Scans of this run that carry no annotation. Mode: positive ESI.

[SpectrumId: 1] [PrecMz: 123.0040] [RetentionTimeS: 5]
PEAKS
123.0033 / 100%
104.9643 / 14%
95.0095 / 11%
104.9993 / 6%
86.9948 / 5%
77.9389 / 4%
78.9477 / 3%
86.9543 / 3%
95.0334 / 1%

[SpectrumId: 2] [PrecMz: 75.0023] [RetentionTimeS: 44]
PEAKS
75.0013 / 100%
65.9861 / 38%
60.4850 / 28%
60.5206 / 1%
66.0173 / 1%

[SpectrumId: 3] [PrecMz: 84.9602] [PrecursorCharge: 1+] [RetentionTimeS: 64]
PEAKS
84.9617 / 100%
55.9340 / 21%

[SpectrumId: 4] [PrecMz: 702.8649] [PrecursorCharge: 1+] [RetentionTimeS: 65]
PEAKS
226.9524 / 100%
362.9286 / 26%
158.9643 / 12%
430.9138 / 12%
90.9771 / 7%
294.9406 / 6%
566.8894 / 3%
498.9061 / 2%
432.9075 / 1%
227.0091 / 1%
227.0330 / 1%

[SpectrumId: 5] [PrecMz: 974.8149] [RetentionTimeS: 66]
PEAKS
974.8138 / 100%
226.9542 / 3%
906.8212 / 3%
703.8652 / 2%
634.8681 / 1%
838.8397 / 1%
294.9364 / 1%
362.9310 / 1%
940.8173 / 1%

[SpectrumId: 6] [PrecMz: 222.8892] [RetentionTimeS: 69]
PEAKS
222.8889 / 100%
164.9303 / 43%
96.9202 / 14%
164.9634 / 3%
164.9900 / 1%

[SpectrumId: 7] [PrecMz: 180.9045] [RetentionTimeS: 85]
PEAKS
180.9049 / 100%
83.0200 / 4%
118.9740 / 3%
162.9508 / 3%
83.0768 / 1%
67.0974 / 1%

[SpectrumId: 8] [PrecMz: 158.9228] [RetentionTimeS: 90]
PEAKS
158.9229 / 100%
61.0392 / 17%
90.9772 / 9%
140.9481 / 1%
103.9959 / 1%

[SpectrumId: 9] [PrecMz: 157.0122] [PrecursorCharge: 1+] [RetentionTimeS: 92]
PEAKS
157.0092 / 100%
71.0135 / 78%
86.0911 / 54%
112.9559 / 51%
54.9099 / 48%
96.9213 / 45%
140.1393 / 37%
71.0393 / 9%

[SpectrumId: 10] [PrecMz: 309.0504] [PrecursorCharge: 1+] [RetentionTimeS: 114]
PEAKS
173.0119 / 100%
128.9866 / 83%
219.0171 / 34%
135.0025 / 30%
100.9915 / 26%
174.9929 / 14%
145.0199 / 11%
201.0049 / 6%
155.0012 / 5%
218.9306 / 4%
218.9616 / 3%
56.9636 / 3%
248.9469 / 2%
174.0153 / 2%
182.9945 / 2%
180.8979 / 2%
262.9790 / 1%
172.9214 / 1%

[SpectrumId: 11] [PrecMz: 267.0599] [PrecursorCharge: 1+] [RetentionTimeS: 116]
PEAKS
267.0585 / 100%
96.9231 / 41%
173.0101 / 29%
248.9964 / 29%
76.9968 / 26%
136.9332 / 22%
102.9725 / 21%
131.0040 / 19%
58.9682 / 19%
162.9975 / 16%
158.9142 / 11%
134.0296 / 5%
136.9533 / 4%
135.0083 / 1%

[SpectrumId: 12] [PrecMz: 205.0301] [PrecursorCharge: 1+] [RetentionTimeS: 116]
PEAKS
85.0282 / 100%
133.0077 / 64%
86.0323 / 56%
114.9980 / 38%
60.0797 / 23%
146.0533 / 16%
169.0063 / 12%
159.0320 / 5%
59.0119 / 4%
104.9872 / 3%
76.9292 / 3%
60.9565 / 3%
177.0335 / 2%
85.0637 / 2%
61.0818 / 2%
152.9731 / 2%
105.0097 / 2%
145.1057 / 1%

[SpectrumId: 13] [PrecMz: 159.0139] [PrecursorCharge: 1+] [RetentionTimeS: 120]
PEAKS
113.0079 / 100%
68.9822 / 80%
69.0193 / 58%
80.9476 / 33%
136.9312 / 21%
118.9206 / 15%
68.9687 / 14%
96.9921 / 14%
56.9655 / 12%
98.9854 / 12%
87.0126 / 11%
55.0161 / 11%
128.9841 / 9%
94.9961 / 7%
86.9938 / 6%
140.9522 / 6%
100.9172 / 5%
110.9730 / 4%

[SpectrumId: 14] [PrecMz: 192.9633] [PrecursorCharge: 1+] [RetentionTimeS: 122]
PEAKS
135.0025 / 100%
142.9921 / 46%
80.9473 / 30%
128.9855 / 28%
84.9601 / 18%
100.9886 / 15%
68.9811 / 6%
107.0468 / 5%
139.0004 / 5%
121.0065 / 5%
146.9567 / 5%
174.9931 / 4%
128.9491 / 3%
88.9813 / 3%
73.0243 / 3%
161.0008 / 2%
135.0616 / 2%
81.1151 / 2%

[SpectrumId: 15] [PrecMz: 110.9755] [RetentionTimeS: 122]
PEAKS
110.9757 / 100%
75.0005 / 13%
92.9748 / 7%
92.9415 / 6%
51.9894 / 5%
74.9297 / 5%
93.0144 / 2%
75.0242 / 1%

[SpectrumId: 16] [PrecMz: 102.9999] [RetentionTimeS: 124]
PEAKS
84.9598 / 100%
103.0001 / 42%
84.9962 / 2%
75.0452 / 1%

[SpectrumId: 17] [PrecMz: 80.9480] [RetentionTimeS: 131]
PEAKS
80.9478 / 100%
62.9612 / 1%

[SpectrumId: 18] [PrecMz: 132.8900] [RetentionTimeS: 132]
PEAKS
101.0074 / 100%
114.9880 / 69%
132.8931 / 64%
88.9682 / 17%
86.9515 / 15%
103.0135 / 14%
68.9810 / 7%
84.9558 / 5%
100.9525 / 3%
104.9265 / 3%
115.0297 / 2%
101.1138 / 2%
101.8847 / 2%
115.0446 / 1%

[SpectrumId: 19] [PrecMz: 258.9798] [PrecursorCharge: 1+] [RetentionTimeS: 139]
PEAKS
154.9702 / 100%
112.9597 / 21%
164.9275 / 15%
127.0707 / 14%
145.0158 / 11%
80.9466 / 8%
126.0653 / 7%
168.9841 / 6%
152.9861 / 5%
194.8682 / 5%
240.9134 / 4%
136.9285 / 4%
84.9659 / 4%
204.9061 / 4%
82.9437 / 3%
212.9964 / 2%
222.9137 / 2%
165.1463 / 2%

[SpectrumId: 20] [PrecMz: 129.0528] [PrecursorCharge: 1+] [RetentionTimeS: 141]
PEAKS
68.9971 / 100%
87.0071 / 22%
72.9379 / 6%
97.0076 / 4%
56.9401 / 2%
87.0285 / 2%

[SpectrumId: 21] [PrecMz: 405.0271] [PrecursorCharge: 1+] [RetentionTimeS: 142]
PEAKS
236.9990 / 100%
132.9880 / 43%
147.0030 / 14%
176.9751 / 5%
103.0132 / 4%
156.9902 / 4%
271.0430 / 3%
164.9319 / 3%
98.9712 / 3%
131.0068 / 3%
218.9879 / 3%
208.9836 / 2%
368.9457 / 2%
206.9800 / 2%
297.0147 / 2%
359.0331 / 2%
104.9905 / 2%
316.0281 / 1%

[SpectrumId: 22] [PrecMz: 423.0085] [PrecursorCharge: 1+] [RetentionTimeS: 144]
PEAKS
186.9905 / 100%
230.9802 / 90%
124.9919 / 46%
168.9809 / 30%
140.9861 / 24%
84.9599 / 21%
294.9578 / 12%
185.0088 / 11%
126.9684 / 11%
255.0179 / 11%
138.9072 / 11%
350.9847 / 10%
242.0260 / 9%
290.9984 / 8%
289.0201 / 8%
149.9564 / 7%
294.8293 / 7%
280.9979 / 7%

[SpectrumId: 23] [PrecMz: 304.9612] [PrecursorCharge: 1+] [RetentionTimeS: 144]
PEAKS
136.9308 / 100%
261.9506 / 14%
287.9336 / 13%
200.9630 / 11%
202.8755 / 10%
169.0319 / 8%
134.0417 / 7%
199.9843 / 6%
250.9016 / 6%
179.0050 / 6%
197.0273 / 6%
69.0789 / 5%
95.0118 / 5%
138.9346 / 4%
118.9234 / 4%
199.0813 / 4%
153.0383 / 4%
304.9604 / 3%

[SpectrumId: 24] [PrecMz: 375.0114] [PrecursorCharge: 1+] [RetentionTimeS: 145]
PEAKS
206.9841 / 100%
332.0057 / 44%
288.9980 / 39%
375.0078 / 30%
304.0076 / 16%
282.9560 / 11%
304.9965 / 9%
196.9572 / 9%
357.9833 / 8%
82.9440 / 7%
244.8730 / 5%
248.9408 / 5%
236.0099 / 5%
236.9734 / 5%
136.9294 / 5%
320.8560 / 5%
182.9260 / 5%
231.9215 / 4%

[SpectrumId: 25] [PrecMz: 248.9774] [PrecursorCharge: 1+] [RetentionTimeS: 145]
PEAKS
80.9478 / 100%
85.0296 / 34%
124.9931 / 16%
103.0406 / 14%
150.9665 / 12%
140.9876 / 11%
191.0081 / 10%
104.0417 / 10%
192.8884 / 9%
129.0556 / 9%
142.9509 / 8%
230.9772 / 8%
84.9626 / 8%
146.0527 / 8%
168.9851 / 8%
212.9970 / 7%
86.0297 / 6%
143.0009 / 6%

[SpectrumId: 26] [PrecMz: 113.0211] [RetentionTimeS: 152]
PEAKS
113.0210 / 100%
94.9390 / 13%
95.0080 / 12%
82.9788 / 4%
84.9565 / 3%
94.9691 / 1%

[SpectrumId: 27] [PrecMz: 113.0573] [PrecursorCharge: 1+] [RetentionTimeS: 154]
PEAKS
76.9964 / 100%
60.9845 / 94%
55.0166 / 91%
80.9462 / 66%
84.9602 / 61%
76.9632 / 59%
55.0513 / 52%
70.0274 / 50%
76.9273 / 31%
62.9824 / 22%
95.0063 / 22%
79.0533 / 18%
80.9712 / 8%
77.0189 / 6%
84.9944 / 3%

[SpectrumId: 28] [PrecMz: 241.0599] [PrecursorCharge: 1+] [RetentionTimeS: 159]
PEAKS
61.0395 / 100%
181.0254 / 68%
142.9494 / 11%
114.9269 / 9%
187.8697 / 7%
204.8906 / 7%
208.9140 / 7%
206.8813 / 5%
177.9021 / 5%
190.9373 / 4%
83.0487 / 3%
160.8958 / 3%
172.8440 / 3%
220.9145 / 2%
151.0120 / 2%
84.9569 / 2%
61.8980 / 1%
196.0937 / 1%

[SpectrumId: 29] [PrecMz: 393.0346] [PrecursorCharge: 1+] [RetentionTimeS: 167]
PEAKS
156.9818 / 100%
275.0095 / 36%
256.9967 / 16%
275.8824 / 3%
292.8997 / 2%
356.9231 / 2%
157.0453 / 2%
338.9613 / 1%
321.8810 / 1%
262.9609 / 1%
356.8981 / 1%
274.9451 / 1%
346.9059 / 1%

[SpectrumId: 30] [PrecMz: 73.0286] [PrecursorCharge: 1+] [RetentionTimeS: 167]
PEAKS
55.0546 / 100%
73.0285 / 56%

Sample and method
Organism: Mus musculus
Mass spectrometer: 6545 Q-TOF LC/MS
Run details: extract: chloroform-methanol-water (1:3:1); treatment: IL-4 engineered extracellular vesicles; health: ARDS (acute respiratory distress syndrome); latitude and longitude as deposited: 40.00 N, 83.02 W; material: bronchoalveolar lavage fluid
Dataset: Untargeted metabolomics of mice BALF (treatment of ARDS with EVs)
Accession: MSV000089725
